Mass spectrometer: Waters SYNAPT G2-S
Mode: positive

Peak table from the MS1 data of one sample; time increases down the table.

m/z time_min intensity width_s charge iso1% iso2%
148.087 13.18 1.8e3 33 - - -
576.976 13.18 1.1e3 17 - - -
164.128 13.18 8.8e2 20 - - -
659.974 13.18 7.7e2 25 - - -
630.778 13.18 7.4e2 16 - - -
107.061 13.18 6.9e2 25 - - -
611.320 13.18 5.5e2 20 - - -
625.299 13.26 3.7e3 12 3 84 -
605.298 13.26 3.6e3 15 - - -
581.273 13.26 3.6e3 15 - - -
794.374 13.26 3.4e3 15 - - -
105.954 13.26 3.4e3 76 - - -
576.282 13.26 3.3e3 15 - - -
830.412 13.26 3.2e3 15 - - -
601.273 13.26 3.2e3 12 - - -
619.973 13.26 2.9e3 15 3 86 -
190.912 13.26 2.6e3 15 - - -
838.901 13.26 2.6e3 20 - - -
556.643 13.26 2.4e3 15 3 69 -
586.929 13.26 2.3e3 12 - - -
816.890 13.26 2.2e3 20 - - -
639.972 13.26 2.1e3 12 3 115 -
615.948 13.26 2.1e3 12 - - -
590.956 13.26 2.0e3 15 3 104 -
561.969 13.26 2.0e3 12 - - -
566.928 13.26 1.9e3 12 - - -
571.319 13.26 1.9e3 20 3 86 -
750.345 13.26 1.7e3 15 2 85 -
634.648 13.26 1.7e3 20 3 106 -
527.294 13.26 1.7e3 15 - - -
146.980 13.26 1.6e3 68 - - -
586.327 13.26 1.6e3 20 - - -
547.294 13.26 1.6e3 15 - - -
654.652 13.26 1.5e3 12 3 112 -
649.324 13.26 1.5e3 15 - - -
591.319 13.26 1.3e3 20 3 145 -
698.772 13.26 1.3e3 15 - - -
606.330 13.26 1.3e3 20 3 65 -
565.993 13.26 1.2e3 20 - - -
664.000 13.26 1.2e3 15 3 116 -
600.669 13.26 1.1e3 24 3 94 -
536.642 13.26 1.1e3 15 3 64 -
110.072 13.26 1.1e3 68 - - -
290.074 13.26 1.0e3 40 - - -
162.103 13.26 1.0e3 71 - - -
112.896 13.26 1.0e3 104 - - -
779.443 13.26 9.0e2 20 2 78 -
480.834 13.26 8.7e2 20 - - -
562.794 13.26 8.5e2 24 - - -
177.114 13.26 7.1e2 25 - - -
191.129 13.26 6.1e2 17 - - -
621.002 13.26 5.9e2 32 - - -
665.295 13.26 5.8e2 20 - - -
478.834 13.32 3.5e3 15 - - -
410.847 13.32 3.4e3 15 - - -
764.374 13.32 3.3e3 12 2 87 -
834.742 13.32 2.2e3 12 - - -
742.863 13.32 2.2e3 12 - - -
766.756 13.32 2.1e3 20 - - -
772.361 13.32 2.0e3 15 - - -
100.113 13.32 1.5e3 33 - - -
248.870 13.32 1.5e3 24 - - -
494.808 13.32 1.5e3 15 - - -
541.967 13.32 1.4e3 24 - - -
734.374 13.32 1.4e3 17 - - -
264.845 13.32 1.2e3 24 - - -
782.731 13.32 1.1e3 20 - - -
342.860 13.32 1.1e3 20 - - -
276.871 13.32 1.1e3 15 - - -
551.320 13.32 1.0e3 15 - - -
396.872 13.32 1.0e3 15 - - -
669.325 13.32 9.0e2 24 - - -
699.341 13.32 8.8e2 15 - - -
468.806 13.32 8.5e2 15 - - -
532.618 13.32 8.3e2 24 - - -
586.663 13.32 6.8e2 15 - - -
454.829 13.32 4.7e2 20 - - -
232.896 13.38 2.1e3 32 - - -
133.064 13.46 9.7e2 16 - - -
241.883 13.52 2.5e3 12 - - -
156.890 13.52 2.1e3 12 - - -
213.888 13.52 2.0e3 16 - - -
258.864 13.52 1.2e3 16 - - -
242.886 13.52 9.1e2 12 - - -
177.958 13.52 4.7e2 20 - - -
131.930 13.60 1.2e3 16 - - -
160.964 13.60 5.2e2 36 - - -
193.928 13.60 4.9e2 36 - - -
466.297 13.66 6.2e2 16 - - -
127.980 13.66 5.5e2 28 - - -
347.816 13.66 4.7e2 23 - - -
229.858 13.66 3.6e2 28 - - -
155.961 13.66 2.9e2 51 - - -
247.892 13.73 1.1e3 44 - - -
139.962 13.73 5.2e2 24 - - -
408.788 13.73 4.0e2 24 - - -
187.405 13.73 2.7e2 24 - - -
128.951 13.73 2.7e2 28 - - -
210.943 13.73 2.1e2 36 - - -
262.857 13.79 3.0e3 36 1 15 -
